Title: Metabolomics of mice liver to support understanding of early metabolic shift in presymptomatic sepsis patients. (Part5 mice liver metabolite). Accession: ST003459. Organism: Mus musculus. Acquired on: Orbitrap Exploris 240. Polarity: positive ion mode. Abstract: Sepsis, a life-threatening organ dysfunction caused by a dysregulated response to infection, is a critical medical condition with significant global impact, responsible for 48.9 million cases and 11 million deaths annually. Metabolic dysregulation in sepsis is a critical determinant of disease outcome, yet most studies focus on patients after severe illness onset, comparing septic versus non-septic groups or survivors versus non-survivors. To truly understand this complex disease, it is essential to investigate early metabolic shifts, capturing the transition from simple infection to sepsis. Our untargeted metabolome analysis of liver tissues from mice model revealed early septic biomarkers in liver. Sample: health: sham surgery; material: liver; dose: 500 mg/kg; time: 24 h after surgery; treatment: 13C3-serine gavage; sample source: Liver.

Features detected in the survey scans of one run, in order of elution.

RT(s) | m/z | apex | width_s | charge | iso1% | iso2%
554 | 945.177 | 3.4e5 | 10 | 3 | 98 | -
554 | 886.104 | 3.3e5 | 11 | 2 | 133 | -
554 | 745.771 | 2.7e5 | 9 | - | - | -
554 | 749.454 | 2.7e5 | 7 | - | - | -
554 | 946.641 | 2.5e5 | 3 | - | - | -
555 | 394.280 | 1.2e6 | 5 | 1 | 23 | -
555 | 834.274 | 9.3e5 | 9 | - | - | -
555 | 834.450 | 9.0e5 | 6 | 1 | 28 | -
555 | 787.760 | 6.5e5 | 6 | 2 | 95 | -
555 | 834.040 | 6.4e5 | 10 | - | - | -
555 | 789.204 | 6.2e5 | 3 | - | - | -
555 | 742.877 | 4.4e5 | 7 | - | - | -
555 | 742.771 | 3.4e5 | 12 | - | - | -
555 | 708.431 | 3.3e5 | 8 | - | - | -
555 | 709.035 | 3.1e5 | 6 | - | - | -
555 | 837.269 | 3.1e5 | 9 | - | - | -
555 | 750.035 | 3.1e5 | 4 | - | - | -
555 | 711.932 | 2.8e5 | 6 | - | - | -
555 | 745.718 | 2.8e5 | 7 | - | - | -
555 | 746.932 | 2.6e5 | 9 | - | - | -
555 | 792.256 | 2.6e5 | 7 | - | - | -
555 | 791.088 | 2.5e5 | 7 | - | - | -
555 | 750.558 | 2.1e5 | 5 | - | - | -
555 | 882.846 | 1.9e5 | 7 | - | - | -
555 | 123.117 | 1.7e5 | 17 | - | - | -
556 | 746.562 | 1.6e6 | 11 | - | - | -
556 | 292.248 | 1.3e6 | 3 | - | - | -
556 | 788.038 | 1.3e6 | 11 | - | - | -
556 | 746.457 | 1.3e6 | 14 | - | - | -
556 | 709.484 | 1.1e6 | 5 | 1 | 34 | -
556 | 834.215 | 1.0e6 | 11 | - | - | -
556 | 886.478 | 1.0e6 | 5 | - | - | -
556 | 834.334 | 1.0e6 | 6 | - | - | -
556 | 709.285 | 1.0e6 | 6 | 1 | 30 | -
556 | 709.185 | 8.6e5 | 8 | - | - | -
556 | 363.311 | 8.1e5 | 4 | - | - | -
556 | 834.098 | 7.3e5 | 8 | - | - | -
556 | 886.356 | 5.7e5 | 4 | 1 | 52 | -
556 | 834.628 | 5.6e5 | 10 | 1 | 70 | -
556 | 318.244 | 5.5e5 | 3 | - | - | -
